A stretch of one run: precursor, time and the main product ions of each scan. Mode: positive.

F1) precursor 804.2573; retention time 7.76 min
mz: [163.055,237.080,301.134,311.095,413.267,414.268,414.418,459.138,533.160,725.532,745.497,751.438,751.474,755.184,755.221,769.486,784.575,804.260]
intensity: [17,449,34,81,919,929,44,37,50,12,36,60,12,120,143,36,49,999]

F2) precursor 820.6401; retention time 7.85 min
mz: [184.073,429.242,579.544,760.510,762.602,820.646]
intensity: [176,10,14,14,999,166]

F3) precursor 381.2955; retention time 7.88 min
mz: [98.970,103.132,172.947,216.944,233.003,256.961,260.954,278.972,300.892,320.956,364.305,381.296]
intensity: [26,19,38,5,16,5,188,40,18,49,26,999]

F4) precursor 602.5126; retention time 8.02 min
mz: [88.083,88.113,89.062,195.091,212.118,272.937,384.317,427.312,441.383,464.998,525.237,537.250,567.507,567.534,602.515]
intensity: [18,551,9,40,351,23,37,10,30,41,11,66,68,23,999]

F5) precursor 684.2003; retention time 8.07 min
mz: [73.048,147.065,207.032,221.084,225.043,267.000,281.052,295.104,324.988,341.019,355.071,359.029,400.988,415.039,429.090,445.119,475.005,489.056,563.081,684.204]
intensity: [9,16,28,60,7,26,40,14,9,210,145,19,28,6,339,8,11,12,5,999]

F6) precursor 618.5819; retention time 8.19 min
mz: [88.078,88.113,228.273,618.587]
intensity: [36,999,52,548]

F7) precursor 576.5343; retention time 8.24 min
mz: [89.064,102.128,133.082,447.273,559.384,559.398,576.526]
intensity: [32,34,39,71,231,79,999]

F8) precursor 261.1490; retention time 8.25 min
mz: [54.988,82.997,98.976,99.979,140.000,141.009,158.992,159.031,159.999,160.037,177.006,177.040,178.011,200.024,200.971,201.060,201.070,220.062,226.180]
intensity: [29,88,999,531,428,252,304,183,262,665,128,26,135,137,110,82,110,150,87]

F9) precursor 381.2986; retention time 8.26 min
mz: [88.113,172.949,214.985,258.967,260.956,381.297]
intensity: [10,57,27,70,240,999]

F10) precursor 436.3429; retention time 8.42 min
mz: [57.069,71.084,88.111,149.024,167.023,167.035,213.936,229.936,261.143,279.158,319.192,391.265,391.282,391.298,419.277,419.320,436.346]
intensity: [22,22,42,999,19,115,114,157,48,173,79,88,344,125,61,440,890]

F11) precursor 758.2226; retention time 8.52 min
mz: [147.064,149.044,207.031,221.083,266.997,281.051,295.103,299.061,326.965,341.017,355.068,359.028,415.034,429.087,475.003,503.105,741.191,755.807,758.217]
intensity: [18,7,15,43,10,202,12,20,17,98,65,7,83,105,6,161,9,5,999]

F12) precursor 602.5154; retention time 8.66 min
mz: [88.112,212.114,483.356,525.221,567.529,602.521]
intensity: [705,557,115,151,79,999]

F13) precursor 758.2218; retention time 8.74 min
mz: [147.065,207.033,221.083,225.043,266.998,281.051,295.103,299.062,326.968,341.018,355.070,359.026,400.981,415.035,429.089,475.010,503.107,741.191,758.219]
intensity: [19,13,38,6,10,155,8,16,13,69,49,7,6,54,88,7,132,7,999]

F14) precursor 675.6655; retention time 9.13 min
mz: [360.351,640.626,658.637,675.662]
intensity: [271,999,22,114]

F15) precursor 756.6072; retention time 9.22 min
mz: [337.241,355.252,397.294,416.309,696.583,714.566,714.596,726.604,754.189,756.601]
intensity: [218,47,20,15,400,6,11,9,7,999]

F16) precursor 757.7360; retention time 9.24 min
mz: [100.113,337.245,338.246,355.250,356.246,356.261,397.292,398.303,417.295,417.318,637.541,696.584,696.620,697.096,697.590,715.598,726.609,757.745]
intensity: [158,365,250,86,18,43,29,40,18,19,15,108,33,14,999,61,17,386]

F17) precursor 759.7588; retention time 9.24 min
mz: [60.082,100.113,102.128,337.241,338.242,339.253,355.248,397.289,696.561,696.584,696.615,697.578,697.602,698.565,699.577,699.608,714.597,729.591,730.085,759.754]
intensity: [29,35,999,146,35,39,35,31,19,68,10,38,46,12,79,67,19,25,19,725]

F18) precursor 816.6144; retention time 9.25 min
mz: [337.242,355.248,397.294,696.586,697.593,714.606,754.546,756.606,757.616,774.604]
intensity: [115,22,17,259,13,13,10,999,38,13]

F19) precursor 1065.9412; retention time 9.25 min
mz: [113.134,149.023,167.034,261.149,279.159,360.353,391.284,392.287,408.312,640.627,658.638,675.663,1065.944]
intensity: [13,163,43,36,70,45,999,14,43,753,40,281,212]

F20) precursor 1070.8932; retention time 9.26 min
mz: [301.142,413.267,414.270,663.454,679.625,680.620,1070.894]
intensity: [13,996,13,21,12,999,794]

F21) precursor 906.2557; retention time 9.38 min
mz: [147.065,207.032,221.084,266.998,281.051,295.103,299.062,341.017,355.070,359.028,369.122,400.985,415.037,429.088,489.055,503.107,577.126,651.144,889.239,903.366,906.256]
intensity: [7,10,42,11,47,17,6,59,149,6,7,9,14,214,8,22,7,8,15,6,999]

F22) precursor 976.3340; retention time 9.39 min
mz: [88.112,355.072,429.074,579.281,680.616,812.535,812.573,854.549,854.583,856.527,856.560,856.589,870.526,911.476,911.513,914.511,916.513,916.538,916.603,923.518,976.339]
intensity: [247,31,27,16,32,98,63,48,41,10,82,87,10,109,25,20,50,10,20,30,999]

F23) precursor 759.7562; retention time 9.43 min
mz: [60.083,100.114,102.128,337.240,338.240,339.248,355.253,696.585,697.575,697.597,699.477,699.593,717.476,759.756]
intensity: [16,22,999,152,17,10,32,124,20,11,22,63,15,740]

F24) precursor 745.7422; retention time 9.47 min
mz: [88.076,88.113,355.282,360.352,640.619,640.650,667.478,685.440,685.501,745.740]
intensity: [20,767,28,22,31,10,53,17,10,999]

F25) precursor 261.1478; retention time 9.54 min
mz: [98.976,99.982,116.986,141.002,141.039,158.987,159.033,159.997,160.041,201.024,201.066]
intensity: [999,177,35,95,76,243,41,326,265,46,46]

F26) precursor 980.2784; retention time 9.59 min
mz: [147.065,207.032,221.084,266.999,281.051,295.103,299.061,341.018,355.070,359.029,369.122,400.985,415.037,429.089,489.056,503.107,725.161,963.250,963.720,977.141,980.273]
intensity: [8,11,45,7,98,19,12,46,112,5,12,5,29,168,5,135,5,27,33,6,999]

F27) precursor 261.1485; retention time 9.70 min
mz: [54.987,81.074,98.975,99.978,116.984,140.004,141.006,142.033,157.033,158.993,159.007,159.029,160.003,160.032,178.010,201.023,201.065,216.930,220.056,220.089,226.115]
intensity: [29,26,999,291,21,247,216,81,49,156,55,46,313,147,52,28,103,57,14,50,58]

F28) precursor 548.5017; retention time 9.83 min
mz: [88.112,102.133,107.048,133.090,149.057,163.108,167.071,219.172,419.348,419.376,451.359,468.397,475.399,475.420,489.257,531.416,531.475,548.510]
intensity: [12,128,167,14,564,167,452,91,871,25,183,133,446,999,109,311,207,742]

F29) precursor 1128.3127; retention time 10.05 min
mz: [207.032,221.084,266.999,281.051,295.104,299.062,341.019,355.070,369.122,415.037,429.089,489.056,503.108,577.126,651.145,1095.255,1111.284,1124.699,1128.313]
intensity: [9,42,6,55,22,7,31,143,15,15,156,6,56,17,9,5,42,5,999]

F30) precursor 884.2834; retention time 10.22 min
mz: [578.816,579.824,580.829,581.836,582.838,610.872,611.880,612.885,613.893,881.450,884.280]
intensity: [27,255,243,93,14,12,149,117,53,6,999]

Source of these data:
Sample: run type: standard; method: positive mode; material: lipid standards
Data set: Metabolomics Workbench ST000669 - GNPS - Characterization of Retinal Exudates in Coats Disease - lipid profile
